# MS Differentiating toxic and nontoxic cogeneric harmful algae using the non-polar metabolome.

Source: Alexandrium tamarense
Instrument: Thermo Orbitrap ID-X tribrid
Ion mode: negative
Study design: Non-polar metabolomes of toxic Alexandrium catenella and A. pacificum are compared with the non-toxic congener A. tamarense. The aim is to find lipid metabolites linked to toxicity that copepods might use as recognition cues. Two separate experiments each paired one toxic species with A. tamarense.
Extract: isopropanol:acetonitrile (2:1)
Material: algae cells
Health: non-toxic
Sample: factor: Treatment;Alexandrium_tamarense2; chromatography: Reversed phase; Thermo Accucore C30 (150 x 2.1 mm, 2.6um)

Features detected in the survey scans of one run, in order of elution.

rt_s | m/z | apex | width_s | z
177 | 1047.552 | 4.1e5 | 3 | 1
177 | 732.467 | 3.9e5 | 4 | 1
177 | 867.559 | 3.2e5 | 4 | 1
177 | 959.566 | 2.5e5 | 8 | 1
177 | 693.494 | 2.0e5 | 4 | -
177 | 560.398 | 1.9e5 | 3 | 1
177 | 637.541 | 1.9e5 | 12 | -
177 | 487.395 | 1.8e5 | 4 | -
177 | 327.233 | 1.6e5 | 19 | -
177 | 969.536 | 1.4e5 | 3 | -
177 | 693.437 | 1.2e5 | 4 | -
177 | 778.457 | 7.2e5 | 3 | 1
177 | 876.585 | 5.4e5 | 4 | 1
177 | 711.423 | 4.3e5 | 4 | 1
177 | 1002.689 | 3.5e5 | 4 | 1
177 | 689.500 | 3.2e5 | 3 | 1
177 | 654.450 | 2.9e5 | 3 | -
177 | 895.590 | 2.2e5 | 5 | 1
177 | 527.353 | 2.1e5 | 3 | -
177 | 403.346 | 2.0e5 | 3 | -
177 | 678.495 | 2.0e5 | 6 | -
177 | 871.509 | 1.9e5 | 5 | 2
177 | 481.363 | 1.7e5 | 2 | -
177 | 794.488 | 1.7e5 | 5 | 1
177 | 781.752 | 1.5e5 | 3 | -
177 | 749.452 | 1.5e5 | 3 | -
177 | 903.472 | 1.2e5 | 2 | -
177 | 692.443 | 1.2e5 | 3 | -
177 | 358.994 | 1.2e5 | 12 | -
178 | 462.359 | 7.3e5 | 4 | 1
178 | 883.483 | 7.0e5 | 3 | 1
178 | 565.447 | 5.5e5 | 3 | 1
178 | 806.564 | 4.1e5 | 4 | 1
178 | 623.452 | 3.3e5 | 3 | 1
178 | 579.499 | 3.2e5 | 9 | -
178 | 467.448 | 1.7e5 | 8 | -
178 | 850.569 | 1.2e5 | 3 | -
178 | 493.427 | 1.2e5 | 4 | -
178 | 553.483 | 4.2e5 | 7 | 1
178 | 425.364 | 3.6e5 | 9 | 1
